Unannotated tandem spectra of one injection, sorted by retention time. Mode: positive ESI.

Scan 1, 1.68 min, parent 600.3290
104.1083 6
313.2679 2
346.0199 2
415.2519 4
437.2064 28
459.2434 40
518.3210 100
540.3161 3
583.4547 5

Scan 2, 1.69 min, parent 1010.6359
104.1052 14
494.7454 10
496.3457 100
518.2914 21
518.3190 59
518.3478 37
534.2902 10
544.3325 21
762.9721 21
926.5367 5
950.2933 14
991.6577 81

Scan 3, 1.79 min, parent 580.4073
104.1083 2
184.0734 14
504.3472 6
522.3572 100
580.4034 17

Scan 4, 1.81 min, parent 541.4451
104.1073 21
133.0854 7
177.1126 8
184.0736 20
195.0341 14
281.2463 15
313.2757 6
316.9504 6
317.2646 5
321.2106 8
327.2074 15
328.2074 21
339.2957 7
347.1746 9
438.2102 5
457.1963 6
458.1499 8
488.3987 10
488.4239 17
496.3540 6
499.2159 6
500.2075 9
500.2609 8
504.2640 10
504.3461 23
504.3666 7
505.4195 13
506.4168 19
506.4438 8
511.7810 15
522.3619 6
523.3613 13
523.4266 15
523.4507 7
524.4262 12
541.4517 100

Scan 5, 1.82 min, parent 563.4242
59.0636 1
195.0372 1
247.1670 1
339.2505 27
369.0441 1
443.1669 1
459.1671 2
503.2221 1
504.2297 1
504.2510 1
561.6269 1
563.4294 100

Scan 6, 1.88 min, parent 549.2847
59.0624 16
124.9967 1
162.9575 1
184.0721 6
185.0767 2
195.0357 2
229.0077 1
327.3004 1
355.2560 1
355.2868 1
435.1697 2
435.1900 1
445.2183 1
446.2697 1
488.9594 1
489.0343 1
490.2211 1
490.2417 2
493.2204 2
513.3599 1
531.4265 2
547.5268 1
549.2877 100

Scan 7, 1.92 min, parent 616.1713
100.1108 1
195.0326 1
217.0002 1
217.0216 1
308.1060 1
338.2676 1
354.0490 1
383.1949 1
422.3289 1
433.2810 1
433.2913 1
433.3018 1
498.1515 2
498.1805 1
517.2534 1
517.2689 2
556.1987 1
556.2794 1
556.3136 1
556.3386 1
557.1448 3
557.1635 7
557.2000 1
557.2785 2
560.2234 2
599.4152 1
614.2146 1
616.1772 100

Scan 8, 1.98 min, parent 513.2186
184.0743 7
185.0779 4
186.0781 4
232.9819 10
250.9905 4
319.1953 10
393.1763 2
457.1520 100
460.3773 2
495.3415 3
513.2195 82

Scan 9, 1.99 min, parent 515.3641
59.0624 1
104.1099 2
148.8874 2
177.0249 1
187.0861 1
195.0352 11
217.0143 1
217.0221 4
232.9854 7
234.9820 4
237.0893 5
237.1569 1
273.1762 3
320.2077 6
321.2428 8
321.2583 1
327.3155 1
411.1384 8
433.7526 2
434.3974 7
435.1690 2
455.0053 2
455.1280 12
456.3028 9
457.1453 3
457.2690 4
458.1555 17
459.1530 31
459.1670 15
462.4061 5
473.1385 2
480.4237 5
497.3707 3
498.4320 1
515.3671 100

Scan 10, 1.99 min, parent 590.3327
100.1131 5
104.1069 2
147.0211 2
165.0314 3
183.0423 7
229.0035 21
379.1100 5
435.1704 100
473.2578 8
491.2241 9
491.2431 9
510.4351 4
532.3345 24
555.4250 3
572.3771 2
590.3393 63

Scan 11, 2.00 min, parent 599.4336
59.0625 5
217.0223 3
219.1732 3
319.1960 100
337.2037 9
364.1892 3
435.1807 5
470.2342 2
512.3635 3
526.2885 3

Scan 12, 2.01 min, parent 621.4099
59.0664 1
100.1129 1
104.1051 1
184.0767 7
195.0298 2
232.9922 2
259.0019 1
259.0193 2
341.1850 8
410.1250 1
427.0185 5
427.3431 1
465.1751 3
465.1931 1
466.1840 6
466.2172 1
504.3389 2
517.0142 1
517.1774 9
521.2397 2
522.3542 10
559.2064 1
561.1605 1
561.2374 1
561.2870 2
561.3107 3
561.3733 1
561.3859 1
561.3962 1
563.4240 1
563.4449 1
603.0203 1
603.0602 1
604.3571 1
619.4034 1
621.4130 100

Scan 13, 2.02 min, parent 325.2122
59.0645 2
121.1037 1
184.0710 6
195.0370 14
208.1592 3
208.1771 6
220.9779 3
283.2428 3
308.2628 2
309.2044 6
325.2131 100

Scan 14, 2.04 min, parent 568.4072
104.1075 3
184.0730 13
492.3444 7
510.3552 100
568.4042 10

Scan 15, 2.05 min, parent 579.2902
59.0623 15
117.0924 1
195.0352 2
213.0548 3
259.0142 2
295.0629 1
414.9896 2
435.1584 3
436.1780 5
459.0997 1
460.9417 2
465.1673 8
510.3672 3
519.1729 3
519.2501 1
519.3434 1
521.2186 1
521.2443 2
523.2198 1
579.2910 100

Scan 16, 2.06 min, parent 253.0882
59.0631 37
88.9373 2
114.9530 3
116.9685 66
134.9786 6
152.9892 2
195.0367 100
253.0902 9

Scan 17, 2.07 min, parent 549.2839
59.0636 62
104.1069 34
105.1106 17
184.0721 51
185.0749 16
195.0337 18
355.2903 4
408.3230 7
433.1600 5
435.1605 6
489.2344 26
489.3163 10
490.2375 100
506.3178 11
531.3558 34
547.5673 13
547.6068 18

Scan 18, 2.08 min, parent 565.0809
116.9674 4
195.0364 26
268.9488 4
310.9956 5
329.0053 12
353.0450 5
371.0551 100
530.4199 2
565.0794 9

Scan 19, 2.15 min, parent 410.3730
57.0715 1
59.0628 42
69.0730 1
100.1106 1
113.1363 2
115.0781 4
149.0234 59
167.0354 5
239.1604 1
261.1480 4
279.1602 6
352.3193 3
375.2603 1
393.2316 16
393.2518 2
393.3162 6
393.3310 2
410.3713 100

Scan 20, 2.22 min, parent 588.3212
83.0871 1
100.1128 16
244.9970 1
321.0302 1
377.0913 5
433.1528 36
489.2154 1
532.2560 1
586.4454 1
588.3209 100

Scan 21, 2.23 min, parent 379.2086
55.0544 3
57.0841 4
59.0619 7
100.1142 12
112.9228 5
149.0177 20
149.0258 23
154.9279 7
195.0371 7
196.9497 7
204.0739 7
214.9539 100
217.0235 35
232.0720 94
232.0841 53
232.9613 18
250.0878 77
250.1143 19
256.9701 6
257.0031 31
258.9384 17
258.9636 67
261.1468 15
274.9951 12
279.0765 8
280.1017 15
319.1792 4
319.2071 26
323.0258 26
337.2325 18
362.2040 9
362.2202 9

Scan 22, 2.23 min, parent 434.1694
57.0737 5
129.0684 5
147.0195 3
147.0325 3
147.1177 14
148.1172 11
151.0278 5
160.0864 2
176.0324 3
185.1318 3
193.0417 3
206.0373 2
214.1783 10
216.1379 4
216.1622 5
223.0506 12
224.0545 11
224.0682 4
241.0665 3
244.9968 23
245.9971 8
246.0105 4
272.2078 28
279.1107 3
280.1208 28
284.1698 3
314.9786 5
321.0266 20
322.0302 34
336.1817 48
336.2064 3
374.9955 4
377.0932 35
377.1230 5
378.0922 100
417.3070 5

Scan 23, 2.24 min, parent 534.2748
244.9965 8
321.0257 8
377.0918 27
433.1537 100
489.2089 3
489.2334 4
534.2791 57

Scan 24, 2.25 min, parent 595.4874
184.0766 2
217.0192 3
279.2263 2
289.0770 2
391.3600 3
401.1946 100
401.2558 3
401.2958 2
405.3731 6
453.1827 8
457.3627 3
475.2977 4
496.3329 6
513.2036 3
533.1949 3
535.1888 45
535.3083 8
535.3579 6
537.3729 3
541.4622 3
553.1925 6
559.4641 9
559.4881 3
560.4719 13
577.4764 10
577.4957 8
578.4658 4

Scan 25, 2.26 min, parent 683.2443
116.9682 9
195.0361 98
427.0146 14
623.3466 2
683.2401 100

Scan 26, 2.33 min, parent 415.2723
295.1949 100
296.2013 3
313.2070 17
355.2177 26
373.2275 2

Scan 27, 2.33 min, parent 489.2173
146.8695 3
147.0145 2
147.0264 3
147.0354 2
148.8884 7
148.8987 2
165.0298 1
175.0177 2
195.0349 2
232.9809 32
241.0683 1
250.9945 8
294.9960 19
295.1941 3
321.0282 10
321.0495 1
375.8897 3
377.0881 29
429.0066 5
429.1512 1
429.2901 1
433.1533 9
433.1722 7
433.2013 2
447.0368 2
471.0130 1
489.2228 100

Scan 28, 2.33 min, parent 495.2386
59.0680 2
195.0381 3
217.0188 41
239.0021 100
301.0739 10
301.0855 3
301.2018 4
301.2181 4
377.2043 11
389.3125 3
395.2050 6
435.2526 10
495.2400 40

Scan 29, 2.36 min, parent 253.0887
59.0626 37
88.9374 3
114.9533 3
116.9684 62
134.9798 6
152.9881 2
195.0360 100
253.0906 12

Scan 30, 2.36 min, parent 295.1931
56.9650 1
59.0626 1
71.9594 1
88.9373 1
110.9777 1
114.9542 1
116.9686 13
117.9736 1
123.1210 1
134.9770 1
152.9976 1
189.0873 1
195.0359 20
195.0744 1
196.0406 9
199.0401 1
201.0468 1
222.1204 1
225.1237 2
237.0802 10
295.1941 100

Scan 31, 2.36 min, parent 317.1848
83.0868 9
98.9785 5
121.0998 11
123.0998 3
152.9294 6
196.9234 10
196.9416 7
246.2289 15
256.9654 100
257.9611 16
264.2449 4
300.1412 17

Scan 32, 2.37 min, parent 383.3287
81.0719 4
93.0697 1
95.0864 1
104.9917 1
121.1068 1
188.9902 1
301.2106 17
301.2535 2
323.0016 6
325.2730 1
365.3491 1
383.3301 100

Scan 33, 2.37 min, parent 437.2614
59.0616 13
256.9647 9
295.1926 20
313.2099 4
355.2180 9
376.0167 5
377.0683 6
377.1976 100
377.2330 2
378.2024 3
395.2062 16

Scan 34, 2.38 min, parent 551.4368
59.0630 13
184.0743 23
195.0352 11
295.1967 100
313.2025 10
357.2104 4
411.1740 3
413.3275 4
471.3788 3
471.3926 5
491.1403 3
491.2156 10
491.2435 5
493.2381 6
497.4356 7
551.4404 84

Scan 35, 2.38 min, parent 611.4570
184.0739 10
195.0356 19
277.2122 13
278.2169 4
279.2254 9
280.2343 20
280.2501 6
295.1921 100
295.2249 6
313.2069 16
355.2258 12
356.0750 5
371.0632 5
404.3613 15
417.1726 5
417.2274 5
453.1873 7
482.7751 4
489.2155 7
491.2130 5
491.2346 20
506.3491 18
507.3738 16
524.3749 90
524.4212 6
540.4604 6
551.1547 9
551.2343 4
551.3834 4
551.4315 79
551.4589 21
558.4592 28
576.4663 61
594.4710 35
594.4979 32
611.4601 15

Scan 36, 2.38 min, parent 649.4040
184.0698 3
195.0389 5
217.0230 5
299.1396 5
319.1964 7
319.2159 4
393.0317 5
427.0135 1
473.3097 2
507.3086 5
589.3408 7
589.3771 13
591.4531 20
649.4046 100

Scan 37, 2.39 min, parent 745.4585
184.0809 9
232.9817 10
489.2228 100
507.2133 2
683.2661 5
685.2264 5
685.3298 10
745.4696 16

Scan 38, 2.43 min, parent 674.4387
124.9986 1
125.0104 1
184.0726 21
195.0349 1
213.1152 1
546.3443 8
546.3665 1
557.1694 2
612.3289 2
614.1768 5
614.1945 3
614.2051 1
614.2382 2
616.1754 17
639.4279 2
657.4785 2
674.4373 100

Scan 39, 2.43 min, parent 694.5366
253.2564 5
407.2482 3
526.3588 2
579.5342 100
634.4452 3
634.4760 4
636.4203 2
694.5288 18

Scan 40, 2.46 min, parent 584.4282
104.1079 2
184.0726 8
185.0763 3
195.0352 9
196.0385 4
371.0567 3
371.2271 3
372.0575 7
390.0660 4
508.3667 6
525.3743 18
526.3754 100
554.3398 7
567.4593 2

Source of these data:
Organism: Homo sapiens
Sample: clinical group: bipolar disorder (type I); method: positive mode QTOF; material: fasted plasma
Dataset: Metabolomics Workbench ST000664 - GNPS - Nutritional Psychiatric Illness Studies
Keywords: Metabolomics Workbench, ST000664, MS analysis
